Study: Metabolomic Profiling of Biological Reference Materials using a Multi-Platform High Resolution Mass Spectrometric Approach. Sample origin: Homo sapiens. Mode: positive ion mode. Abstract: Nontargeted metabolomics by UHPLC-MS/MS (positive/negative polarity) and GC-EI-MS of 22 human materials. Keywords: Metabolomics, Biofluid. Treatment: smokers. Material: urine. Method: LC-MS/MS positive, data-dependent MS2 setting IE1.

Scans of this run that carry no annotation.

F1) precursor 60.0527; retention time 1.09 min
60.0528 100
54.0060 1

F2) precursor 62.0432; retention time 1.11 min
62.0433 100
58.7109 3
53.9062 3

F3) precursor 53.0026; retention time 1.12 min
53.0026 100
51.0233 3
50.0155 1

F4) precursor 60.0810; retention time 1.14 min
60.0810 100
57.0160 1

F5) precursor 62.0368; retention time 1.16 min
62.0369 100
59.5214 11
56.8259 4
53.2850 5

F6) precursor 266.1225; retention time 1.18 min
266.1244 11
243.1066 43
241.0909 100
201.0605 6
199.0444 52
197.0291 16
185.0288 8
159.0126 5
156.9973 37
142.9816 7

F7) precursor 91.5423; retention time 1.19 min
81.0003 11
79.0210 19
74.0464 6
73.9378 7
73.0468 66
72.9371 100
71.0292 15
65.0387 11
62.9898 14
61.0108 9

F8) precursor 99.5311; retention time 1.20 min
97.0076 30
95.0189 25
82.0137 71
81.0699 4
77.0083 89
71.0491 5
58.9980 100
58.9329 4
57.9351 9
56.9651 10

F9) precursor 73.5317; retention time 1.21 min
71.0292 3
68.5267 2
59.5214 3
56.0579 6
55.0546 100
53.0389 3

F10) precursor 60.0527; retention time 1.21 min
60.0527 100
55.2692 1
54.0059 1

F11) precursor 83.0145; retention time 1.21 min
81.0329 10
80.0344 55
78.0092 5
77.0084 6
72.0278 19
71.0291 100
60.0218 9
59.9988 13
58.9981 8
55.0545 8

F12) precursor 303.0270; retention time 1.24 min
275.0308 3
261.0051 100
260.9769 4
242.9940 7
233.0100 36
218.9833 54
200.9718 4

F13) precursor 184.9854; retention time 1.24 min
174.9851 100
156.9743 20
140.9872 9
84.9598 23

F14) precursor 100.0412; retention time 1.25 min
95.0189 17
82.0137 79
77.0083 75
58.9980 100
58.9329 4
57.9350 3

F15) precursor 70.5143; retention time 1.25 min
68.5264 48
67.5100 23
62.0238 3
59.5213 100
58.9980 22
58.5048 3
56.9651 93
50.5160 4

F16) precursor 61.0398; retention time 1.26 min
61.0399 100
56.9651 2

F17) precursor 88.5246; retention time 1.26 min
86.0179 9
79.0178 4
77.0128 19
75.9448 24
72.0808 5
70.9797 11
70.0652 28
69.9830 5
60.9579 100
56.9651 71

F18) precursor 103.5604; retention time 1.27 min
99.0032 5
97.0076 52
85.9630 4
85.0284 2
84.9596 100
78.9970 7
71.9519 7
60.9867 2
58.0654 4
56.9651 28

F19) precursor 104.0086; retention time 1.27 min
99.0032 9
97.0076 100
85.9631 4
78.9969 13
60.9867 5
60.0810 4
58.0654 7
56.9650 3

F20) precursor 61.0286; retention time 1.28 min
61.0287 100
56.9652 17

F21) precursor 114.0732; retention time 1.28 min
108.9583 17
91.0573 22
90.9476 64
73.0468 6
72.9371 100
72.0808 5

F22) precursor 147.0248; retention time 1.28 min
147.0242 100
137.0405 80
129.0207 54
128.9506 11
124.0148 14
123.0137 22
119.0298 88
105.0033 71
101.0249 11
86.9926 18

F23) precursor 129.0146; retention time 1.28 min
124.0146 29
119.0359 44
119.0292 11
106.0040 100
105.0033 28
101.0251 94
87.9933 35
86.9927 12
83.0143 15
69.9829 14

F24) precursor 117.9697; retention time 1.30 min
117.9697 7
100.0243 100
95.0189 3
94.9435 2
82.0137 13
77.0083 9
76.9329 3
72.0807 3
58.9980 6
58.9329 10

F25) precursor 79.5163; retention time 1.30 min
77.0128 3
76.5152 22
74.9753 2
71.0292 11
68.5267 3
67.5100 15
60.9868 11
59.5213 4
58.5049 4
56.9651 100

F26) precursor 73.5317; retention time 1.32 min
71.0292 4
68.5265 4
61.0106 2
59.5213 5
58.0415 2
56.0579 6
55.0545 100
53.0389 4

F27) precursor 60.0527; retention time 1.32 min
60.0810 62
60.0527 100
60.0446 64
59.9988 1
59.9612 9
59.9407 4
59.9306 2
59.9105 1
59.5214 2
58.9330 6

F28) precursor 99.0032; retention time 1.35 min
99.0032 70
97.0076 100
81.0698 3
80.9927 3
78.9970 12
71.0492 2
69.0337 2
60.9867 3
57.9350 4
56.9651 7

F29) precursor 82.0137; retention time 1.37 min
82.0137 5
80.0343 50
77.0084 55
71.0291 100
62.0238 6
58.9981 58
56.9650 2

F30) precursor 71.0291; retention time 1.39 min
71.0291 78
69.0268 6
68.5265 83
62.0239 3
60.0217 10
59.9988 3
59.5213 100
58.9981 20
50.5160 4

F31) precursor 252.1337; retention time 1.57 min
252.1341 47
207.1124 3
130.0863 100
123.0552 8
84.0807 96

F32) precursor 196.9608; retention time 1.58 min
151.0388 45
124.0867 75
122.0713 100
98.9841 66
95.0495 28
92.9936 30
81.0448 30
59.9565 26

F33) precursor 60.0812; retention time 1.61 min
60.0810 100
60.0559 12
60.0446 10

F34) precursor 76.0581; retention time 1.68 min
59.0732 96
58.0654 100

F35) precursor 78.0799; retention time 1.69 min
78.0797 46
61.0799 19
61.0736 7
60.0721 15
60.0658 6
59.0732 100
58.0654 96

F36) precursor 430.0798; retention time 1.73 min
341.1693 5
335.0331 6
317.0208 100
316.1749 5
299.0540 29
221.9723 42
203.9620 10
176.0667 13
114.0662 51

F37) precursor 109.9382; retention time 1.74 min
93.0445 53
83.0604 100
82.0650 75
56.9301 24

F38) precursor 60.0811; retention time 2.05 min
60.0810 100
60.0528 34
60.0446 41

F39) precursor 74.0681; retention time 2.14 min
74.0679 27
57.0450 14
57.0338 23
56.0579 100
56.0498 59
55.9346 5
54.0423 4

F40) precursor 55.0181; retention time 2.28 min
55.0182 49
53.0389 100
53.0025 41
51.0233 5

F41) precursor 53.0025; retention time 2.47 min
53.0389 13
53.0025 100

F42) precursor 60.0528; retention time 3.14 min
60.0528 100
54.0058 2
50.9424 1

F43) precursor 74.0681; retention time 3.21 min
74.0681 26
57.0449 6
57.0338 10
56.0579 100
56.0499 20
54.0422 4

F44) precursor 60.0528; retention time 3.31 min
60.0528 100
58.5451 1

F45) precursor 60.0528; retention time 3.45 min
60.0528 100
54.0058 1

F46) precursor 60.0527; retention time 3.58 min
60.0810 86
60.0527 100
60.0446 94
59.0709 1

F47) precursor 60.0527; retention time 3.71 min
60.0527 100
54.0058 2

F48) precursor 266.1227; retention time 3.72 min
243.1072 41
241.0909 100
199.0440 53
197.0285 17
185.0285 12
156.9977 30
142.9814 6
128.1183 6
64.9749 5

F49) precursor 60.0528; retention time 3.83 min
60.0527 100
54.0058 1

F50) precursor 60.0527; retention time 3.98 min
60.0810 72
60.0527 100
60.0447 74

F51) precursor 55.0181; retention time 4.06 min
55.0182 28
53.0389 100
53.0026 41
51.0233 4

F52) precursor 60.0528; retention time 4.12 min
60.0528 100
54.0057 1

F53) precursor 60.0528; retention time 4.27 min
60.0528 100
55.9136 1
54.0057 1

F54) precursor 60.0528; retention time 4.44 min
60.0810 55
60.0528 100
60.0447 65
58.9773 1

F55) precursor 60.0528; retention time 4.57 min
60.0810 63
60.0527 100
60.0447 66

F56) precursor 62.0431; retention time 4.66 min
62.0432 100
59.5215 1

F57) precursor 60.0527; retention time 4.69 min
60.0527 100
54.0059 2

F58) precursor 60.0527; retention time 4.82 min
60.0528 100
54.0058 1

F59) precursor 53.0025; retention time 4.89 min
53.0025 100
51.0233 2
50.0155 1

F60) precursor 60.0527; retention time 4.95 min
60.0528 100
54.0061 1
